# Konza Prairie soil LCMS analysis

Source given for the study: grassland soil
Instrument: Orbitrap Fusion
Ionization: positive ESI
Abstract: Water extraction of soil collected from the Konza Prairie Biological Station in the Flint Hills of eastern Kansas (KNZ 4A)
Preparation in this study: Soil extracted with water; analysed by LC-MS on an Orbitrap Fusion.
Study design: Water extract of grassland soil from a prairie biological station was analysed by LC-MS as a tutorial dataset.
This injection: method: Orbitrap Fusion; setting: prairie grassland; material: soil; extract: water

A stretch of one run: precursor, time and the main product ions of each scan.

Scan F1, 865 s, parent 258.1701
241.0241 ... 33,
223.0732 ... 47,
212.9865 ... 27,
212.0251 ... 23,
195.0531 ... 54,
184.0547 ... 22,
167.9626 ... 91,
167.0085 ... 51,
165.9408 ... 90,
155.9712 ... 780,
147.0588 ... 36,
129.9536 ... 432,
128.9795 ... 98,
101.0439 ... 24,
94.9858 ... 26,
86.9243 ... 49,
83.9139 ... 999,
69.9481 ... 82

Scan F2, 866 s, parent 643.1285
494.9175 ... 100,
404.3674 ... 117,
393.0568 ... 57,
346.9512 ... 253,
327.8884 ... 135,
315.0701 ... 166,
305.1134 ... 490,
302.9598 ... 329,
293.0663 ... 267,
291.0148 ... 999,
284.1057 ... 165,
248.9533 ... 394,
238.8533 ... 99,
232.9290 ... 373,
231.0025 ... 182,
213.0448 ... 127,
156.0927 ... 179,
128.0663 ... 144,
113.1525 ... 41

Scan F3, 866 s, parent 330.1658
328.3116 ... 86,
323.4014 ... 30,
295.0660 ... 241,
253.0802 ... 134,
251.9568 ... 34,
233.1141 ... 38,
230.9713 ... 128,
230.1080 ... 45,
227.1506 ... 59,
225.0026 ... 602,
224.0840 ... 54,
222.9469 ... 202,
214.9911 ... 999,
213.0648 ... 83,
208.8828 ... 40,
198.0558 ... 44,
196.0062 ... 128,
186.0330 ... 93,
184.9812 ... 456,
177.9808 ... 35,
169.1527 ... 43,
166.8670 ... 106,
148.9355 ... 357,
143.9380 ... 31,
142.9825 ... 36,
126.9284 ... 33,
125.0041 ... 84,
123.9779 ... 28,
118.0831 ... 29,
102.0052 ... 68,
98.9894 ... 108,
97.9068 ... 57,
91.0235 ... 700,
87.9906 ... 39,
84.1178 ... 79,
71.9950 ... 132

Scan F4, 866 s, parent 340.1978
229.0858 ... 284,
212.1396 ... 44,
142.8559 ... 34,
116.0784 ... 999,
111.9684 ... 86,
86.0069 ... 522

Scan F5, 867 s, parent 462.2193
428.9969 ... 32,
391.1193 ... 24,
373.1649 ... 61,
360.8849 ... 26,
358.8513 ... 548,
355.1976 ... 35,
342.2711 ... 23,
340.9417 ... 272,
338.0535 ... 68,
328.0882 ... 44,
325.0656 ... 31,
310.0807 ... 38,
302.1661 ... 246,
284.1031 ... 62,
282.9879 ... 21,
262.0507 ... 229,
244.1373 ... 74,
239.0299 ... 219,
236.0330 ... 43,
227.0863 ... 28,
224.9996 ... 69,
222.9926 ... 25,
201.0335 ... 112,
199.0756 ... 174,
191.1167 ... 28,
184.0769 ... 121,
182.9718 ... 45,
172.9474 ... 999,
167.0617 ... 60,
155.0299 ... 23,
148.9808 ... 144,
144.9756 ... 34,
128.0218 ... 228,
90.9622 ... 105,
72.9635 ... 54

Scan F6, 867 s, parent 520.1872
389.2717 ... 88,
360.2541 ... 72,
339.3155 ... 65,
323.0756 ... 89,
312.6735 ... 77,
311.2813 ... 68,
305.0480 ... 762,
287.0237 ... 531,
268.9625 ... 104,
257.0683 ... 138,
245.0876 ... 55,
241.0975 ... 120,
215.0769 ... 70,
211.0064 ... 68,
184.8396 ... 51,
179.0090 ... 83,
174.1356 ... 48,
172.8962 ... 67,
163.0504 ... 63,
161.9779 ... 60,
161.0253 ... 403,
144.9151 ... 999,
144.1820 ... 141,
142.8467 ... 68,
132.8904 ... 240,
126.9561 ... 919,
125.0706 ... 206,
115.0529 ... 201,
108.9602 ... 232,
100.9162 ... 51,
98.8819 ... 105,
96.9076 ... 483,
90.9480 ... 67,
84.9115 ... 765,
80.9649 ... 147,
68.9208 ... 87

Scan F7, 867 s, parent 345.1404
328.1956 ... 34,
311.0549 ... 999,
310.0565 ... 90,
302.9530 ... 421,
298.7706 ... 40,
293.0851 ... 73,
292.1103 ... 46,
285.9884 ... 35,
285.0921 ... 434,
271.3127 ... 24,
269.0345 ... 383,
268.1383 ... 128,
251.1443 ... 74,
241.0189 ... 683,
231.0086 ... 570,
229.0773 ... 26,
223.0580 ... 189,
213.0232 ... 77,
207.9466 ... 44,
200.0050 ... 34,
196.0615 ... 72,
195.0941 ... 101,
189.8262 ... 24,
185.0849 ... 41,
183.9865 ... 63,
178.1037 ... 36,
171.9914 ... 59,
168.0235 ... 79,
167.1185 ... 102,
154.0193 ... 48,
149.9478 ... 25,
124.9570 ... 28,
110.0789 ... 26,
86.9497 ... 48,
81.0341 ... 29,
69.9014 ... 533

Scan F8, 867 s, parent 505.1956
220.0851 ... 221,
219.0726 ... 230,
201.9545 ... 24,
201.0624 ... 61,
188.0497 ... 45,
186.8969 ... 114,
169.0357 ... 63,
159.9438 ... 48,
159.0491 ... 102,
144.9220 ... 82,
141.9788 ... 83,
140.9786 ... 170,
139.8461 ... 23,
138.8800 ... 36,
127.9136 ... 187,
126.9068 ... 351,
116.1393 ... 21,
113.0464 ... 22,
109.8872 ... 391,
108.9417 ... 999,
99.9784 ... 28,
98.9658 ... 93,
97.9353 ... 86,
96.9185 ... 220,
85.9279 ... 28,
84.9749 ... 135,
81.0632 ... 42,
69.8970 ... 22,
68.9034 ... 50

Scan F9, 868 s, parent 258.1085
241.1143 ... 37,
240.1691 ... 24,
226.1498 ... 24,
223.0655 ... 29,
222.0894 ... 31,
213.1907 ... 21,
211.9200 ... 68,
204.9971 ... 38,
195.9973 ... 23,
167.9781 ... 60,
167.0240 ... 22,
166.0288 ... 127,
156.8320 ... 22,
156.0105 ... 587,
146.9123 ... 44,
146.1245 ... 21,
134.8736 ... 31,
129.9298 ... 462,
129.0645 ... 131,
111.9644 ... 22,
104.9461 ... 22,
102.0772 ... 29,
101.1148 ... 23,
83.8868 ... 999,
69.9710 ... 49

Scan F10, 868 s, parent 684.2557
538.1452 ... 224,
451.0104 ... 63,
391.9261 ... 70,
359.2359 ... 92,
346.0574 ... 50,
340.8625 ... 114,
328.1258 ... 52,
326.7375 ... 44,
324.1557 ... 58,
315.9311 ... 39,
309.0253 ... 55,
302.9215 ... 64,
298.9391 ... 55,
252.9406 ... 83,
199.0571 ... 93,
181.0188 ... 100,
162.9916 ... 764,
144.8891 ... 999,
138.0252 ... 46,
127.0072 ... 934,
115.0606 ... 87,
98.9110 ... 56,
96.9381 ... 191,
90.9271 ... 470,
84.9716 ... 197

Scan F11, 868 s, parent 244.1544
226.1375 ... 49,
186.0816 ... 74,
185.0209 ... 75,
183.9467 ... 32,
167.9661 ... 35,
165.9779 ... 48,
140.0957 ... 31,
128.0372 ... 43,
121.1248 ... 22,
115.8950 ... 65,
101.0292 ... 126,
99.9793 ... 26,
84.8654 ... 999,
84.0969 ... 40,
82.9162 ... 275,
69.9745 ... 25,
56.9384 ... 31

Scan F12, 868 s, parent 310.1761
310.1724 ... 52,
265.9932 ... 21,
213.0385 ... 999,
212.0179 ... 23,
207.0180 ... 51,
195.1523 ... 48,
167.0516 ... 39,
155.9661 ... 21,
125.9607 ... 117,
116.0354 ... 87,
97.9664 ... 115

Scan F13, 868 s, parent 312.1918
224.0723 ... 23,
215.0520 ... 125,
214.0820 ... 42,
213.0924 ... 999,
209.0535 ... 35,
197.1343 ... 98,
169.0301 ... 187,
164.9934 ... 30,
125.8926 ... 32,
116.0179 ... 227,
97.9097 ... 23,
96.9355 ... 21,
72.0037 ... 126,
69.9685 ... 597

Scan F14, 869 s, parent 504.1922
218.9568 ... 514,
200.9386 ... 83,
186.9795 ... 118,
168.9832 ... 74,
158.9474 ... 161,
144.9315 ... 98,
141.0085 ... 254,
138.9509 ... 72,
126.9333 ... 466,
113.0552 ... 47,
111.0240 ... 25,
108.9389 ... 999,
98.9777 ... 109,
96.9856 ... 242,
87.0781 ... 25,
85.0751 ... 153,
81.0636 ... 44,
68.9793 ... 53

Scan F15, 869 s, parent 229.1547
115.9737 ... 999,
86.0532 ... 813,
70.0456 ... 257,
68.9949 ... 110

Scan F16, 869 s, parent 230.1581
211.9979 ... 27,
137.1649 ... 21,
135.0397 ... 36,
128.0003 ... 30,
125.0220 ... 20,
116.9421 ... 845,
115.9221 ... 999,
114.0179 ... 22,
101.9341 ... 24,
86.9864 ... 830,
85.9736 ... 794,
85.1157 ... 35,
70.9334 ... 144,
70.0018 ... 317,
68.9210 ... 133

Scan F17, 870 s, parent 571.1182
494.9875 ... 895,
477.1759 ... 124,
435.1677 ... 262,
419.0987 ... 227,
417.0885 ... 109,
397.0184 ... 78,
393.0555 ... 101,
391.0771 ... 103,
378.9408 ... 76,
377.0622 ... 424,
373.0913 ... 247,
359.0031 ... 999,
349.1902 ... 131,
345.1351 ... 180,
340.9906 ... 193,
335.0351 ... 187,
333.0336 ... 586,
329.0287 ... 243,
318.9510 ... 171,
318.2230 ... 103,
316.9344 ... 173,
300.8946 ... 182,
295.0228 ... 259,
291.1133 ... 140,
289.0660 ... 179,
277.0145 ... 161,
274.9314 ... 979,
261.0622 ... 134,
256.8685 ... 696,
242.8379 ... 677,
232.8594 ... 295,
226.9622 ... 94,
225.0066 ... 223,
193.0253 ... 98,
174.8330 ... 118,
171.0183 ... 154

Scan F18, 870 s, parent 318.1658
260.9119 ... 24,
214.0101 ... 22,
201.1041 ... 114,
183.0494 ... 246,
159.0247 ... 26,
156.8727 ... 24,
154.9599 ... 36,
148.0186 ... 181,
143.0648 ... 999,
140.0098 ... 22,
138.1005 ... 26,
130.9957 ... 22,
130.0502 ... 251,
116.0293 ... 131,
102.0921 ... 107,
86.0047 ... 430,
83.9773 ... 78,
74.9573 ... 74,
71.9804 ... 80,
70.0291 ... 26

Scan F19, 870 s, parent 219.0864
204.7921 ... 108,
203.1184 ... 348,
201.0558 ... 170,
190.8293 ... 513,
188.9109 ... 64,
186.8438 ... 60,
177.1204 ... 154,
172.9829 ... 999,
160.8931 ... 134,
158.9897 ... 260,
154.9721 ... 230,
148.1452 ... 30,
147.0475 ... 494,
142.9827 ... 53,
141.0614 ... 129,
134.9832 ... 84,
133.0093 ... 512,
128.9265 ... 144,
127.0114 ... 115,
121.0619 ... 217,
119.1316 ... 129,
113.8772 ... 66,
112.9330 ... 43,
105.1102 ... 66,
98.0647 ... 127,
97.0801 ... 117,
94.8729 ... 134,
92.9835 ... 85,
90.9602 ... 100,
86.9708 ... 76,
85.1215 ... 110,
81.1171 ... 140,
78.9018 ... 98,
70.0901 ... 68,
69.0358 ... 147,
52.8925 ... 57

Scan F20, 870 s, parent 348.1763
311.9979 ... 68,
287.9879 ... 40,
286.9815 ... 40,
269.9935 ... 83,
252.1205 ... 62,
249.0728 ... 47,
247.0073 ... 253,
219.2140 ... 49,
212.9409 ... 37,
211.0219 ... 65,
203.8730 ... 35,
201.0960 ... 999,
185.0868 ... 297,
182.9602 ... 896,
174.9734 ... 116,
174.1074 ... 158,
173.0887 ... 167,
166.9225 ... 42,
157.9544 ... 86,
156.0074 ... 118,
155.0169 ... 52,
153.0091 ... 114,
147.0174 ... 119,
140.0369 ... 224,
138.0077 ... 184,
136.0218 ... 101,
130.0086 ... 208,
128.8373 ... 48,
119.9676 ... 233,
118.1158 ... 221,
114.0082 ... 90,
110.0023 ... 44,
101.9586 ... 184,
84.0525 ... 112,
73.8975 ... 222,
71.9595 ... 334

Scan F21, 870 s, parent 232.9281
218.8533 ... 159,
214.9637 ... 364,
204.9188 ... 152,
200.8835 ... 182,
197.8298 ... 202,
191.1471 ... 298,
189.0637 ... 154,
186.9442 ... 999,
182.8362 ... 178,
174.9838 ... 120,
173.9405 ... 156,
173.0039 ... 536,
162.1707 ... 168,
161.0320 ... 434,
154.9150 ... 455,
145.1080 ... 364,
142.8287 ... 116,
140.9960 ... 124,
138.1690 ... 305,
133.0414 ... 266,
130.8889 ... 168,
123.1422 ... 115,
118.9555 ... 121,
116.8985 ... 374,
113.9688 ... 113,
112.8800 ... 137,
111.1189 ... 125,
109.0695 ... 273,
106.9826 ... 116,
102.0732 ... 162,
94.8578 ... 140,
84.8991 ... 583,
84.0955 ... 178,
80.9536 ... 200,
69.9025 ... 209,
60.0546 ... 165

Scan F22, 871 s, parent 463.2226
374.1077 ... 70,
360.9610 ... 136,
359.8819 ... 999,
358.9568 ... 514,
355.0221 ... 67,
342.7772 ... 64,
342.0274 ... 519,
340.8922 ... 141,
339.0744 ... 73,
303.1595 ... 274,
285.1301 ... 113,
284.0442 ... 81,
263.0154 ... 128,
262.0464 ... 160,
245.0986 ... 130,
240.1662 ... 225,
239.0323 ... 139,
227.0293 ... 62,
226.0576 ... 75,
225.0352 ... 124,
224.0890 ... 98,
201.0302 ... 97,
200.1739 ... 226,
198.9728 ... 81,
185.1253 ... 74,
183.9467 ... 54,
174.0435 ... 470,
173.0445 ... 703,
168.1720 ... 60,
166.9593 ... 80,
149.9252 ... 67,
149.0402 ... 169,
127.9397 ... 158,
115.9685 ... 70,
91.0894 ... 245,
72.9545 ... 142

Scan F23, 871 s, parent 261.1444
244.0408 ... 100,
201.0913 ... 27,
198.0375 ... 323,
169.8967 ... 31,
168.8513 ... 90,
157.9660 ... 21,
152.0063 ... 44,
141.8564 ... 122,
131.9925 ... 197,
129.9787 ... 157,
114.0663 ... 33,
101.9707 ... 50,
85.9974 ... 999,
83.9705 ... 561

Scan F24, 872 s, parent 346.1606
312.1648 ... 63,
303.7779 ... 22,
269.0372 ... 24,
245.0054 ... 999,
242.0368 ... 22,
241.1520 ... 23,
232.0732 ... 25,
231.0485 ... 40,
227.0552 ... 23,
199.1304 ... 78,
181.0568 ... 51,
171.0463 ... 173,
155.0557 ... 26,
153.0101 ... 68,
147.9797 ... 50,
73.9442 ... 75

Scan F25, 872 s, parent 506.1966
221.1487 ... 128,
220.0240 ... 105,
218.9902 ... 257,
203.0036 ... 27,
202.2062 ... 32,
201.0482 ... 74,
189.0463 ... 80,
187.9319 ... 29,
186.9728 ... 83,
169.8771 ... 44,
168.9118 ... 58,
158.8368 ... 126,
147.0040 ... 32,
144.9887 ... 79,
142.9378 ... 45,
142.0147 ... 83,
141.0676 ... 158,
138.9958 ... 76,
128.9166 ... 115,
128.0617 ... 113,
127.0060 ... 404,
114.8770 ... 27,
112.9125 ... 30,
110.9758 ... 198,
109.9596 ... 253,
108.9149 ... 999,
101.0459 ... 39,
99.9821 ... 23,
99.0351 ... 259,
98.0059 ... 81,
96.9855 ... 269,
86.9789 ... 71,
84.9469 ... 209,
71.0355 ... 21

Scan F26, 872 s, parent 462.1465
444.1074 ... 27,
429.0718 ... 47,
373.0742 ... 128,
361.8556 ... 27,
358.9209 ... 961,
355.0201 ... 26,
342.8972 ... 57,
341.0418 ... 347,
338.1798 ... 60,
328.1303 ... 28,
325.9310 ... 23,
324.9254 ... 87,
312.0211 ... 33,
310.2479 ... 27,
302.1637 ... 262,
285.0351 ... 29,
284.0479 ... 102,
262.1437 ... 210,
244.0920 ... 66,
239.0595 ... 220,
236.0814 ... 26,
227.0102 ... 20,
224.9700 ... 98,
223.0564 ... 28,
201.0280 ... 86,
199.1160 ... 173,
191.1029 ... 30,
183.9820 ... 104,
173.9109 ... 23,
173.0082 ... 999,
167.0109 ... 139,
149.0258 ... 223,
145.0978 ... 28,
128.0248 ... 192,
91.0041 ... 157,
73.0566 ... 107

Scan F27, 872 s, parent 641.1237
442.9724 ... 49,
403.4229 ... 35,
398.8476 ... 35,
358.9706 ... 33,
344.9415 ... 147,
340.8826 ... 125,
338.8768 ... 185,
334.9237 ... 36,
328.9578 ... 91,
320.9362 ... 308,
318.9946 ... 43,
317.0728 ... 66,
314.8660 ... 46,
302.9880 ... 282,
302.2271 ... 31,
290.9298 ... 999,
288.9108 ... 67,
284.1810 ... 43,
280.1953 ... 32,
278.8393 ... 51,
272.1693 ... 55,
263.0723 ... 49,
260.9912 ... 135,
258.0563 ... 53,
248.9566 ... 550,
244.2416 ... 32,
243.0208 ... 76,
232.7674 ... 51,
231.0442 ... 455,
225.2857 ... 82,
219.9942 ... 33,
213.0575 ... 55,
212.1592 ... 54,
200.8996 ... 62,
195.1659 ... 64,
170.8749 ... 97

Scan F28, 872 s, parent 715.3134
229.0101 ... 999,
116.0151 ... 998,
86.0940 ... 280,
69.9003 ... 47,
68.9693 ... 27

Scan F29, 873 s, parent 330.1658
295.0447 ... 164,
267.1307 ... 24,
262.1372 ... 32,
253.0780 ... 57,
231.0102 ... 189,
227.0563 ... 51,
225.0387 ... 574,
223.9264 ... 30,
222.9921 ... 84,
217.0053 ... 26,
215.1448 ... 999,
212.9527 ... 134,
211.9317 ... 40,
201.1394 ... 22,
198.1170 ... 51,
196.0459 ... 97,
185.0912 ... 491,
171.0748 ... 49,
169.9517 ... 33,
169.1472 ... 54,
167.9279 ... 30,
166.8987 ... 98,
162.9788 ... 25,
151.0244 ... 29,
148.9679 ... 196,
125.0054 ... 73,
118.0239 ... 37,
98.9062 ... 32,
96.9811 ... 40,
95.1026 ... 22,
90.9416 ... 322,
87.9747 ... 40,
71.9966 ... 104,
71.0734 ... 28,
58.9929 ... 26,
56.9773 ... 22

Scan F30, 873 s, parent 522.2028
489.0872 ... 27,
432.8411 ... 21,
418.8828 ... 53,
400.9669 ... 91,
358.9625 ... 37,
302.2455 ... 30,
297.0166 ... 34,
240.8627 ... 29,
229.0353 ... 50,
227.2818 ... 23,
211.9737 ... 23,
210.8018 ... 25,
192.9147 ... 57,
173.9842 ... 39,
173.0091 ... 26,
163.0343 ... 312,
160.8116 ... 35,
152.9097 ... 26,
149.0103 ... 89,
144.9494 ... 834,
143.1898 ... 22,
126.9029 ... 999,
116.1068 ... 32,
108.9956 ... 32,
97.0719 ... 277,
91.0737 ... 159,
72.8933 ... 58,
68.9630 ... 30

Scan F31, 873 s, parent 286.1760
268.1549 ... 38,
233.1715 ... 24,
229.1281 ... 182,
211.1562 ... 22,
187.0250 ... 21,
173.0135 ... 523,
155.0272 ... 113,
154.1154 ... 54,
147.1149 ... 26,
143.0535 ... 142,
137.9805 ... 27,
127.0694 ... 593,
116.0325 ... 345,
97.9576 ... 21,
86.0307 ... 147,
82.9364 ... 25,
71.9576 ... 104,
69.9345 ... 999,
57.0137 ... 27

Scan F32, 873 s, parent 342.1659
324.1697 ... 52,
306.2556 ... 58,
296.1016 ... 61,
288.1122 ... 36,
258.1526 ... 28,
253.8716 ... 27,
251.1489 ... 80,
245.0593 ... 50,
227.9414 ... 27,
224.7850 ... 25,
218.0817 ... 25,
215.9264 ... 53,
214.0336 ... 26,
213.1502 ... 405,
210.0931 ... 21,
209.0344 ... 514,
199.0991 ... 304,
196.9931 ... 36,
185.0326 ... 35,
182.0490 ... 23,
181.0982 ... 999,
178.0358 ... 45,
174.1248 ... 21,
170.9179 ... 38,
164.8400 ... 31,
156.1797 ... 26,
143.1027 ... 31,
140.8181 ... 31,
126.9564 ... 23,
124.9917 ... 32,
116.0484 ... 610,
112.0464 ... 55,
85.9410 ... 25,
84.9581 ... 53,
83.9936 ... 150,
70.9470 ... 89

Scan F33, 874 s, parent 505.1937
219.9777 ... 329,
219.0083 ... 335,
201.9800 ... 41,
201.0187 ... 82,
187.9500 ... 87,
186.9379 ... 104,
169.8645 ... 44,
168.8593 ... 87,
159.8846 ... 87,
158.9669 ... 139,
145.9329 ... 59,
144.8423 ... 110,
141.9592 ... 142,
141.0290 ... 224,
140.1347 ... 42,
138.9236 ... 54,
127.9475 ... 237,
127.0210 ... 425,
113.0279 ... 39,
111.0378 ... 32,
109.9378 ... 469,
108.9514 ... 999,
99.9588 ... 38,
98.9814 ... 93,
98.0749 ... 99,
96.9961 ... 208,
86.0977 ... 49,
84.9560 ... 175,
80.9424 ... 23,
69.9232 ... 26

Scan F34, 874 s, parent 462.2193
429.2639 ... 31,
398.7526 ... 28,
391.0133 ... 37,
373.1014 ... 100,
361.7757 ... 23,
358.9251 ... 938,
358.1992 ... 35,
355.0753 ... 32,
343.1383 ... 36,
341.0250 ... 432,
338.1916 ... 73,
324.9460 ... 86,
320.0581 ... 29,
302.0515 ... 276,
299.0897 ... 36,
284.9402 ... 21,
284.0994 ... 60,
262.0182 ... 293,
244.1112 ... 67,
238.9556 ... 189,
236.0566 ... 40,
224.9470 ... 112,
223.1006 ... 51,
221.0912 ... 21,
218.1143 ... 31,
201.0568 ... 69,
199.0677 ... 214,
184.0323 ... 79,
172.9522 ... 999,
167.0490 ... 81,
154.9119 ... 20,
148.9755 ... 201,
147.0322 ... 31,
144.9960 ... 55,
127.9232 ... 169,
73.0416 ... 130

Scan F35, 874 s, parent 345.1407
327.9962 ... 49,
327.0953 ... 36,
311.0427 ... 999,
310.0631 ... 116,
303.9560 ... 61,
302.9442 ... 496,
298.9747 ... 48,
293.1176 ... 44,
292.0718 ... 25,
284.9897 ... 485,
272.2206 ... 24,
269.0962 ... 559,
268.0131 ... 162,
266.8698 ... 26,
250.9829 ... 114,
240.9657 ... 697,
238.0172 ... 29,
231.0106 ... 596,
223.0453 ... 192,
222.0932 ... 25,
213.0719 ... 74,
196.0957 ... 87,
195.0405 ... 111,
191.1154 ... 30,
185.1086 ... 31,
184.0145 ... 101,
178.0557 ... 73,
173.0634 ... 28,
172.0729 ... 42,
167.9277 ... 73,
167.0873 ... 49,
133.9954 ... 46,
116.0424 ... 31,
87.0483 ... 73,
70.9226 ... 26,
69.9483 ... 539

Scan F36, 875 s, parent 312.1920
215.1255 ... 68,
213.0428 ... 999,
197.0963 ... 38,
168.9719 ... 164,
126.0550 ... 25,
115.9622 ... 167,
71.9829 ... 110,
69.8796 ... 476

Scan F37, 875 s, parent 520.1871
398.9695 ... 210,
385.9391 ... 172,
384.0590 ... 141,
373.9698 ... 72,
368.7227 ... 262,
354.1698 ... 91,
305.8830 ... 128,
305.0664 ... 999,
291.0628 ... 91,
286.9723 ... 94,
274.2808 ... 104,
270.0269 ... 63,
267.8790 ... 159,
235.0079 ... 94,
229.9047 ... 97,
227.0228 ... 98,
214.0085 ... 346,
207.1310 ... 87,
204.9554 ... 108,
179.1564 ... 414,
173.9535 ... 210,
168.8671 ... 79,
160.8973 ... 372,
159.1997 ... 60,
144.8756 ... 979,
142.8525 ... 229,
138.1024 ... 52,
132.9467 ... 337,
127.1058 ... 638,
125.1696 ... 132,
123.1136 ... 119,
114.9676 ... 147,
109.0789 ... 127,
98.8836 ... 118,
96.9923 ... 471,
85.0604 ... 673

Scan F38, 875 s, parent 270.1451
224.0966 ... 45,
213.0215 ... 91,
210.2066 ... 29,
197.1890 ... 22,
180.1180 ... 20,
175.1117 ... 22,
173.0303 ... 64,
154.8650 ... 162,
126.9635 ... 999,
116.1485 ... 113,
113.0865 ... 20,
69.9150 ... 930

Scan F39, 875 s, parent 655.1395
453.1601 ... 42,
392.9093 ... 87,
344.9261 ... 218,
342.8545 ... 22,
327.1260 ... 53,
321.0640 ... 73,
315.0486 ... 129,
305.0104 ... 48,
302.9666 ... 237,
290.9448 ... 999,
289.6932 ... 28,
284.9701 ... 35,
278.9444 ... 36,
272.9465 ... 25,
263.0708 ... 46,
262.2640 ... 23,
260.8179 ... 93,
255.0493 ... 32,
248.9023 ... 411,
245.0796 ... 26,
242.9508 ... 28,
231.0186 ... 590,
212.9309 ... 88,
200.8321 ... 61,
188.8100 ... 22,
182.9212 ... 24,
170.8622 ... 41

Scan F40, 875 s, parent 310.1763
213.0041 ... 999,
207.0882 ... 21,
206.0582 ... 29,
195.0795 ... 49,
167.9171 ... 23,
167.1225 ... 40,
149.0410 ... 33,
133.0406 ... 23,
125.9108 ... 168,
116.0699 ... 172,
98.9653 ... 25,
97.9716 ... 90,
69.9424 ... 402
